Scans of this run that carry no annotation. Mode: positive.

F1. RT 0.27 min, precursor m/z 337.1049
{"mass_to_charge": [144.985,179.057,196.925,226.931,252.958,268.930,274.934,290.906,296.886,297.011,321.103,332.873,337.104], "h": [171,114,134,122,93,73,45,73,93,102,110,73,999]}

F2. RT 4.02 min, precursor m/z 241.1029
{"mass_to_charge": [84.959,140.981,149.925,151.974,160.952,173.967,187.147,189.051,195.031,199.117,202.980,217.072,219.024,241.104], "h": [78,82,94,90,86,133,98,82,78,90,94,148,90,999]}

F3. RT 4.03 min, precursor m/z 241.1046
{"mass_to_charge": [75.023,143.993,179.000,204.000,207.054,215.052,218.048,218.870,220.050,226.941,234.962,238.946,241.104], "h": [82,89,57,86,136,57,82,118,57,78,78,78,999]}

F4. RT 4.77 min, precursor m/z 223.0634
{"mass_to_charge": [97.990,125.031,125.056,131.975,164.920,164.981,170.964,182.986,195.014,197.085,205.009,207.040,209.018,223.065], "h": [106,102,154,85,126,130,77,126,89,97,85,154,138,999]}

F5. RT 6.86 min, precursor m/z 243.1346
{"mass_to_charge": [105.034,131.995,159.969,161.994,166.023,183.063,188.976,203.985,209.014,223.999,231.003,240.933,241.069,243.136], "h": [41,67,45,37,45,67,43,55,39,41,41,41,39,999]}

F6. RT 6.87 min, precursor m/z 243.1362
{"mass_to_charge": [113.033,155.975,161.033,174.127,180.013,184.028,187.984,189.038,195.989,203.121,207.054,208.997,214.068,243.134], "h": [53,85,64,93,56,53,82,56,69,101,74,61,53,999]}

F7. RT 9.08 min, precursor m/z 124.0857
{"mass_to_charge": [100.532,124.086], "h": [108,999]}

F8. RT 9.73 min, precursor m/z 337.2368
{"mass_to_charge": [82.946,156.947,177.047,179.066,184.088,219.917,227.200,238.995,273.963,274.862,301.198,303.022,335.300,337.236], "h": [50,45,43,37,54,39,39,39,41,41,39,48,43,999]}

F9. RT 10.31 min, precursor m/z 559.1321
{"mass_to_charge": [208.038,239.086,351.176,358.061,371.109,484.069,488.128,495.838,507.837,519.107,544.290,550.200,553.247,559.130], "h": [15,16,14,22,20,19,19,16,21,15,15,15,20,999]}

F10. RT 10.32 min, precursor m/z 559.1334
{"mass_to_charge": [223.063,230.012,283.053,286.971,357.060,371.104,372.102,373.102,374.102,467.112,493.875,528.210,536.158,559.132], "h": [19,7,5,6,7,8,7,25,16,5,7,6,6,999]}

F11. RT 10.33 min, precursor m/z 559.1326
{"mass_to_charge": [223.065,224.062,225.059,227.041,287.006,297.077,356.070,357.070,371.096,372.101,373.098,374.105,504.291,559.132], "h": [6,5,7,6,6,5,5,13,25,15,14,7,5,999]}

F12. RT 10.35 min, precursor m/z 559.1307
{"mass_to_charge": [223.065,267.001,297.899,298.089,299.074,316.170,357.067,371.108,372.103,373.099,374.100,376.089,520.154,559.131], "h": [11,8,7,11,11,8,8,13,19,23,9,7,9,999]}

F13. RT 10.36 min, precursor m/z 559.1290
{"mass_to_charge": [195.004,202.894,210.064,227.033,258.160,303.208,353.281,355.059,377.092,498.759,502.734,537.493,554.744,559.131], "h": [15,17,21,24,19,21,17,21,20,19,16,20,17,999]}

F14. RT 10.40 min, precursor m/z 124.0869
{"mass_to_charge": [107.060,124.086], "h": [106,999]}

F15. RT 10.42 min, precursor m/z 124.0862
{"mass_to_charge": [123.094,124.029,124.085], "h": [137,102,999]}

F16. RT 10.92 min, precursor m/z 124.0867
{"mass_to_charge": [123.964,124.038,124.086], "h": [52,118,999]}

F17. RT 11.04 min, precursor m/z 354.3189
{"mass_to_charge": [77.007,216.082,220.948,235.140,293.266,313.285,314.303,320.101,331.303,332.297,332.918,333.311,352.394,354.322], "h": [58,78,86,63,63,154,83,78,999,181,65,131,83,574]}

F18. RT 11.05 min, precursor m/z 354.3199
{"mass_to_charge": [75.027,99.067,101.041,113.079,145.093,168.035,201.168,249.151,313.300,331.298,332.306,333.320,349.327,354.319], "h": [129,72,100,108,85,77,98,75,185,554,111,80,98,999]}

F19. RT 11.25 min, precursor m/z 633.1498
{"mass_to_charge": [150.045,223.044,225.048,281.044,284.041,292.988,298.008,301.059,357.064,373.097,544.064,569.027,629.633,633.150], "h": [19,14,16,14,22,14,15,15,13,39,15,17,13,999]}

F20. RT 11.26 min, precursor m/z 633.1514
{"mass_to_charge": [223.060,287.009,299.065,300.058,301.061,356.073,357.063,371.099,372.088,372.116,373.104,375.108,447.115,633.150], "h": [14,8,17,14,8,8,13,24,9,9,26,11,16,999]}

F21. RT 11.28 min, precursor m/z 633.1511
{"mass_to_charge": [223.064,225.066,226.043,284.021,357.075,371.101,372.100,373.097,374.103,375.088,431.081,446.131,447.120,633.151], "h": [14,7,7,6,15,21,22,30,19,8,6,8,11,999]}

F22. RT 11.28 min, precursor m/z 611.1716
{"mass_to_charge": [223.065,225.043,226.043,267.003,268.987,285.009,286.012,299.063,342.995,355.070,356.072,359.027,371.102,372.100], "h": [986,867,277,299,180,493,295,361,211,999,361,541,612,348]}

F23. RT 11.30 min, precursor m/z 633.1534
{"mass_to_charge": [161.118,223.069,224.069,225.067,300.070,301.051,357.067,371.100,373.103,443.337,445.126,498.235,595.140,633.152], "h": [10,9,10,8,9,16,12,21,20,7,17,8,8,999]}

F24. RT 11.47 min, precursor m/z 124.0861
{"mass_to_charge": [100.948,124.086], "h": [40,999]}

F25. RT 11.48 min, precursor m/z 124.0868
{"mass_to_charge": [123.085,123.964,124.034,124.086], "h": [98,135,58,999]}

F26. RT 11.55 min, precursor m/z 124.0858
{"mass_to_charge": [123.087,123.969,124.036,124.086], "h": [112,70,138,999]}

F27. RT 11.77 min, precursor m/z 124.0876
{"mass_to_charge": [84.064,124.087], "h": [69,999]}

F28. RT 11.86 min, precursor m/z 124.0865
{"mass_to_charge": [123.092,123.966,124.037,124.086,124.150], "h": [127,90,120,999,20]}

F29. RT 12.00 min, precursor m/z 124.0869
{"mass_to_charge": [107.056,124.087], "h": [18,999]}

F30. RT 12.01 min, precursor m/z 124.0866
{"mass_to_charge": [122.968,123.965,124.038,124.086], "h": [35,86,164,999]}

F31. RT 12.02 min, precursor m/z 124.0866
{"mass_to_charge": [83.061,124.087], "h": [22,999]}

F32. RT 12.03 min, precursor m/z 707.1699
{"mass_to_charge": [184.887,192.003,223.069,225.043,281.047,284.988,299.082,355.066,355.970,357.077,371.104,372.135,373.082,707.168], "h": [13,14,18,19,13,16,12,13,13,20,31,12,19,999]}

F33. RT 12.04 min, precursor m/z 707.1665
{"mass_to_charge": [207.029,223.067,225.041,285.011,299.061,357.065,361.023,371.100,372.097,373.100,429.088,441.293,448.116,707.168], "h": [9,12,11,11,25,15,10,12,11,15,12,10,11,999]}

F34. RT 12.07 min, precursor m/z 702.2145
{"mass_to_charge": [223.062,225.041,285.009,297.080,298.086,299.066,301.070,343.008,355.068,356.071,371.101,372.107,445.118,446.120], "h": [654,740,327,364,450,777,314,364,721,462,999,481,524,481]}

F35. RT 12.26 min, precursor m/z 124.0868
{"mass_to_charge": [97.070,124.086], "h": [51,999]}

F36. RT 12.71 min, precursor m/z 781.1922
{"mass_to_charge": [210.006,217.988,224.069,225.045,281.049,299.069,357.074,371.113,372.104,373.097,445.125,446.123,744.197,781.191], "h": [21,20,34,39,35,25,22,22,40,41,22,49,21,999]}

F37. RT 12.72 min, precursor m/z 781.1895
{"mass_to_charge": [223.062,225.043,297.085,300.061,355.068,356.069,371.104,372.102,373.099,445.127,447.117,448.120,521.143,781.189], "h": [20,26,20,18,32,24,52,22,21,24,16,15,18,999]}

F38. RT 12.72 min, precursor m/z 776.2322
{"mass_to_charge": [223.063,225.043,226.042,285.009,297.087,299.062,355.067,356.072,359.030,371.102,372.102,429.088,445.116,503.110], "h": [543,483,286,396,262,741,609,392,342,999,326,436,304,396]}

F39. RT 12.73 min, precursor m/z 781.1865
{"mass_to_charge": [223.061,225.041,285.011,299.058,355.072,356.070,357.062,371.099,372.101,373.099,445.121,446.117,447.118,781.187], "h": [27,30,16,23,36,23,27,33,57,48,20,31,23,999]}

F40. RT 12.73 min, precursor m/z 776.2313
{"mass_to_charge": [167.054,223.062,225.041,281.053,285.009,297.081,299.060,300.058,355.072,359.026,371.099,372.097,429.088,445.118], "h": [205,405,252,184,530,250,627,193,505,275,999,179,199,424]}

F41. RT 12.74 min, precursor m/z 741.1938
{"mass_to_charge": [167.055,225.042,239.095,241.095,281.054,299.061,300.061,344.977,355.072,359.023,429.093,430.096,503.107,504.103], "h": [220,339,313,111,125,999,200,119,193,193,351,104,296,219]}

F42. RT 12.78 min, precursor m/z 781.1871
{"mass_to_charge": [193.091,223.065,245.135,295.898,299.056,300.073,339.217,513.243,533.654,548.835,670.972,743.210,777.527,781.180], "h": [41,52,41,41,41,43,66,64,43,66,48,46,46,999]}

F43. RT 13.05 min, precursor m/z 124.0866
{"mass_to_charge": [123.090,123.964,124.034,124.055,124.086], "h": [75,104,49,22,999]}

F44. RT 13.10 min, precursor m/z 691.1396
{"mass_to_charge": [92.061,124.036,190.897,225.047,227.031,250.180,299.060,355.067,365.886,373.093,431.090,688.483,689.175,691.137], "h": [99,87,93,178,96,144,205,90,96,135,99,93,114,999]}

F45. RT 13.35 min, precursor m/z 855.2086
{"mass_to_charge": [223.063,225.043,267.001,285.015,300.055,355.071,356.072,371.102,372.088,373.101,430.080,446.127,447.113,855.209], "h": [83,44,54,50,85,152,149,136,47,71,44,67,49,999]}

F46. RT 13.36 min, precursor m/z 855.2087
{"mass_to_charge": [223.060,285.010,286.009,299.062,300.068,355.066,356.069,371.103,372.100,373.098,445.125,446.122,447.124,855.206], "h": [65,60,49,61,60,116,70,125,113,79,62,71,65,999]}

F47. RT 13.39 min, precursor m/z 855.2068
{"mass_to_charge": [223.061,285.009,299.063,300.061,355.067,356.073,357.069,371.101,372.100,373.095,445.119,446.121,447.117,855.205], "h": [58,41,49,50,87,67,52,135,84,57,71,60,53,999]}

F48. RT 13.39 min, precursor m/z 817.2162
{"mass_to_charge": [149.042,167.054,239.094,268.971,283.017,285.015,299.062,300.056,344.982,355.068,357.065,429.092,578.124,815.550], "h": [183,192,168,128,97,97,292,250,94,999,125,161,125,107]}

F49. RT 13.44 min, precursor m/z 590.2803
{"mass_to_charge": [315.019,387.212,493.193,533.223,535.217,549.252,550.255,551.253,552.248,587.307,587.421,587.547,588.421,588.552], "h": [43,65,45,214,72,999,257,407,97,46,75,350,83,126]}

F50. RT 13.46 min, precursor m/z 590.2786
{"mass_to_charge": [249.073,317.042,345.065,533.213,534.219,535.220,536.220,549.256,550.257,551.254,552.247,587.550,588.557,590.270], "h": [64,77,108,105,80,132,64,999,363,450,110,301,133,65]}

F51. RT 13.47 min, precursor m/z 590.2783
{"mass_to_charge": [243.132,317.031,409.116,533.223,534.239,535.224,536.220,549.254,550.267,551.260,552.245,576.908,587.548,588.548], "h": [58,69,64,200,98,100,65,999,271,377,112,64,270,131]}

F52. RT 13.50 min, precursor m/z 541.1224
{"mass_to_charge": [107.966,167.060,203.027,267.016,282.284,285.026,302.064,347.018,347.977,499.360,505.107,506.100,521.151,541.121], "h": [87,52,58,58,52,79,56,63,56,58,63,73,63,999]}

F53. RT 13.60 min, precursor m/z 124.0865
{"mass_to_charge": [122.969,123.090,123.962,124.038,124.087,124.139], "h": [15,105,81,60,999,20]}

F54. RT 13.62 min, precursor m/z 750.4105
{"mass_to_charge": [284.821,333.068,471.153,473.168,487.180,693.355,694.354,695.342,709.384,710.389,711.383,712.384,712.445,750.416], "h": [32,30,61,31,29,105,57,36,999,511,388,131,49,41]}

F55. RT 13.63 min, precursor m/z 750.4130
{"mass_to_charge": [299.038,301.026,331.149,332.145,335.067,471.153,693.345,694.352,695.349,709.380,710.383,711.382,712.388,750.403], "h": [35,33,50,38,36,47,86,46,44,999,504,490,120,38]}

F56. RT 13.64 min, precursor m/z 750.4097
{"mass_to_charge": [191.144,219.094,237.106,331.143,387.209,487.187,693.353,694.357,695.387,709.383,710.383,711.380,712.382,713.388], "h": [26,44,41,60,38,25,80,47,31,999,483,385,131,45]}

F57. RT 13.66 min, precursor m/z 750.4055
{"mass_to_charge": [147.120,219.094,317.037,333.072,653.322,693.351,694.348,695.344,709.380,710.385,711.311,711.379,712.380,750.408], "h": [26,20,27,23,24,98,37,34,999,381,24,438,144,24]}

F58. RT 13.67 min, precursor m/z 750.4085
{"mass_to_charge": [175.109,331.145,387.210,487.185,677.323,693.346,694.349,694.384,695.351,709.380,710.383,711.383,712.382,713.389], "h": [28,39,60,38,39,88,32,36,62,999,518,378,181,42]}

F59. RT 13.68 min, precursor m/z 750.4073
{"mass_to_charge": [219.091,331.143,471.148,655.314,693.354,694.349,695.331,709.381,710.385,711.379,712.378], "h": [60,40,30,23,92,30,51,999,410,427,102]}

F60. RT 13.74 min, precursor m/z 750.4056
{"mass_to_charge": [173.131,317.041,331.146,387.207,471.144,505.182,638.287,653.328,693.343,695.360,709.383,710.386,711.384,712.381], "h": [66,76,100,48,58,64,51,53,113,65,999,335,450,104]}

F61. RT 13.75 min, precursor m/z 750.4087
{"mass_to_charge": [219.089,273.074,317.032,331.145,333.069,505.185,579.148,693.347,694.357,695.353,709.382,710.387,711.384,711.450], "h": [48,62,53,57,72,59,45,202,82,130,999,320,267,75]}

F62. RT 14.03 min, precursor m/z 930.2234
{"mass_to_charge": [285.002,299.069,300.069,302.060,356.067,361.029,371.100,373.103,445.120,446.108,447.126,521.132,928.244,930.223], "h": [53,96,53,75,54,67,84,101,74,47,99,54,45,999]}

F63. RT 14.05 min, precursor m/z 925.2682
{"mass_to_charge": [223.066,225.042,266.996,281.051,285.010,299.063,355.066,356.070,359.028,371.099,372.098,373.098,445.124,922.006], "h": [468,680,253,310,746,805,999,617,581,735,337,280,545,531]}

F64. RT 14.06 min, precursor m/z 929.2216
{"mass_to_charge": [223.061,225.041,299.059,300.060,355.068,356.069,357.063,371.101,372.103,373.096,445.123,446.120,447.115,929.224], "h": [60,63,75,57,97,101,55,148,122,98,84,58,52,999]}

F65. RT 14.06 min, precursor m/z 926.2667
{"mass_to_charge": [225.042,266.995,281.050,285.007,299.060,300.064,355.071,356.068,359.027,360.029,371.097,373.086,429.084,445.118], "h": [603,284,273,505,713,264,822,306,430,273,999,254,315,435]}

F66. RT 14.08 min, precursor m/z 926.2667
{"mass_to_charge": [207.031,223.064,225.039,283.028,285.015,299.061,355.068,356.072,357.064,371.100,374.104,429.082,445.115,922.018], "h": [273,413,615,248,420,481,999,280,349,406,248,280,428,650]}

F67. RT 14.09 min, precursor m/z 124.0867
{"mass_to_charge": [82.066,124.087], "h": [16,999]}

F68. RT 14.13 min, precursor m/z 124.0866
{"mass_to_charge": [83.062,124.087], "h": [15,999]}

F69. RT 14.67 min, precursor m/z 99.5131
{"mass_to_charge": [79.001,88.005,89.003,94.942,97.010,97.074,98.009], "h": [69,362,73,45,999,43,150]}

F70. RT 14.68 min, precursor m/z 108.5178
{"mass_to_charge": [87.005,90.010,95.012,96.010,97.012,98.014,98.882,106.014], "h": [296,148,79,354,291,999,58,69]}

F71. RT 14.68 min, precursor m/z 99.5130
{"mass_to_charge": [79.000,88.006,89.002,92.951,94.946,97.010,98.008], "h": [43,563,57,108,33,999,612]}

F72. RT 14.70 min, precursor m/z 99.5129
{"mass_to_charge": [87.005,88.005,88.042,88.951,89.003,90.948,92.949,96.009,97.009,97.989,98.006], "h": [586,432,245,161,335,271,193,999,986,122,393]}

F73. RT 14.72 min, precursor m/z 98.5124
{"mass_to_charge": [77.994,86.006,87.004,88.003,90.948,95.013,95.988,96.010,97.010], "h": [71,74,999,196,233,69,114,336,77]}

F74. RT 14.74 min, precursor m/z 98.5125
{"mass_to_charge": [74.940,78.001,86.007,87.005,88.005,88.951,90.932,90.948,95.012,96.010,96.115,97.010], "h": [31,176,51,795,41,23,25,62,44,999,23,214]}

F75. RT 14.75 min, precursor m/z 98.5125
{"mass_to_charge": [79.001,85.022,86.007,86.894,87.004,88.006,90.948,96.010], "h": [92,47,157,29,999,126,38,567]}

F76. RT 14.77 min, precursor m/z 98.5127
{"mass_to_charge": [87.005,87.100,88.006,88.025,90.942,90.957,93.959,96.010,97.011], "h": [753,47,107,55,45,45,29,999,137]}

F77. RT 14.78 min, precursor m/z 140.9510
{"mass_to_charge": [88.930,98.977,99.949,106.943,108.959,113.971,116.983,117.959,119.940,131.952,134.995,140.951], "h": [43,39,123,43,68,53,285,63,70,48,53,999]}

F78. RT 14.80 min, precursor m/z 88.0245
{"mass_to_charge": [86.008,86.505], "h": [999,583]}

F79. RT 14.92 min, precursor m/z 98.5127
{"mass_to_charge": [78.000,86.006,87.005,87.062,88.010,88.027,90.948,95.015,96.010,97.011], "h": [45,26,999,27,33,59,76,103,964,151]}

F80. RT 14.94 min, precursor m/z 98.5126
{"mass_to_charge": [77.998,78.010,82.997,86.006,87.005,88.004,90.946,95.011,96.010,97.012], "h": [77,43,25,114,999,29,35,45,808,77]}

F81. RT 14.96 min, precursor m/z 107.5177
{"mass_to_charge": [77.989,78.004,81.939,86.008,87.005,88.005,88.952,90.946,95.012,96.010,97.956,99.949,100.945], "h": [30,53,32,104,999,27,33,142,48,266,36,170,48]}

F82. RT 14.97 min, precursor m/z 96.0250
{"mass_to_charge": [77.002,78.000,82.999,86.009,87.006,88.005,91.968], "h": [56,89,25,48,999,171,22]}

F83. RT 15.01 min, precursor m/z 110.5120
{"mass_to_charge": [78.001,78.051,86.010,87.007,88.007,89.949,90.950,96.011,97.011,97.030,97.124,99.015,99.950,106.019], "h": [44,44,49,999,65,61,58,426,215,66,54,56,105,52]}

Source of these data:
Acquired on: maXis 4G
Run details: run type: blank
Study: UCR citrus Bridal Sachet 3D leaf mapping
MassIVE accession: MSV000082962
